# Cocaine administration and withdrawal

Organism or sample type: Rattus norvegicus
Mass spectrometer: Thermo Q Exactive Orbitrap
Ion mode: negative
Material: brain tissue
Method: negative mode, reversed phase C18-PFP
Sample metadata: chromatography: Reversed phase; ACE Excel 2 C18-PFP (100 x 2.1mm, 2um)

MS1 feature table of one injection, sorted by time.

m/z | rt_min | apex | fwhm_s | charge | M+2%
913.6 | 5.96 | 7.3e3 | 4 | - | -
710.6 | 5.96 | 7.0e3 | 4 | - | -
697.7 | 5.96 | 6.8e3 | 4 | - | -
443.7 | 5.96 | 6.7e3 | 6 | - | -
937.1 | 5.96 | 5.6e3 | 4 | - | -
541.6 | 5.97 | 2.0e4 | 3 | - | -
987.2 | 5.97 | 1.4e4 | 5 | 1 | -
608.6 | 5.97 | 1.0e4 | 3 | - | -
672.9 | 5.97 | 9.6e3 | 5 | - | -
679.2 | 5.97 | 9.5e3 | 8 | - | -
827.4 | 5.97 | 9.1e3 | 3 | - | -
866.4 | 5.97 | 8.5e3 | 8 | - | -
725.0 | 5.97 | 8.5e3 | 4 | - | -
512.4 | 5.97 | 8.5e3 | 3 | - | -
375.2 | 5.97 | 8.4e3 | 9 | - | -
812.4 | 5.97 | 8.2e3 | 4 | 1 | -
562.6 | 5.97 | 7.9e3 | 20 | - | -
783.3 | 5.97 | 7.6e3 | 3 | - | -
507.5 | 5.97 | 7.0e3 | 9 | - | -
462.4 | 5.97 | 6.9e3 | 4 | - | -
550.6 | 5.98 | 3.3e4 | 9 | - | -
903.9 | 5.98 | 2.5e4 | 4 | - | -
976.4 | 5.98 | 2.4e4 | 3 | - | -
910.9 | 5.98 | 1.6e4 | 3 | - | -
924.4 | 5.98 | 1.6e4 | 3 | - | -
764.6 | 5.98 | 1.5e4 | 4 | - | -
987.8 | 5.98 | 1.4e4 | 2 | - | -
881.1 | 5.98 | 1.3e4 | 4 | - | -
908.6 | 5.98 | 1.0e4 | 4 | - | -
405.4 | 5.98 | 1.0e4 | 8 | - | -
641.6 | 5.98 | 9.9e3 | 7 | - | -
722.6 | 5.98 | 9.8e3 | 2 | - | -
406.5 | 5.98 | 9.7e3 | 6 | - | -
946.5 | 5.98 | 8.7e3 | 3 | 1 | -
441.4 | 5.98 | 7.9e3 | 4 | - | -
995.0 | 5.98 | 7.6e3 | 3 | - | -
969.6 | 5.98 | 5.7e3 | 4 | - | -
983.5 | 5.98 | 5.7e3 | 3 | - | -
423.1 | 5.98 | 1.8e4 | 2 | - | -
419.6 | 5.98 | 1.7e4 | 3 | - | -
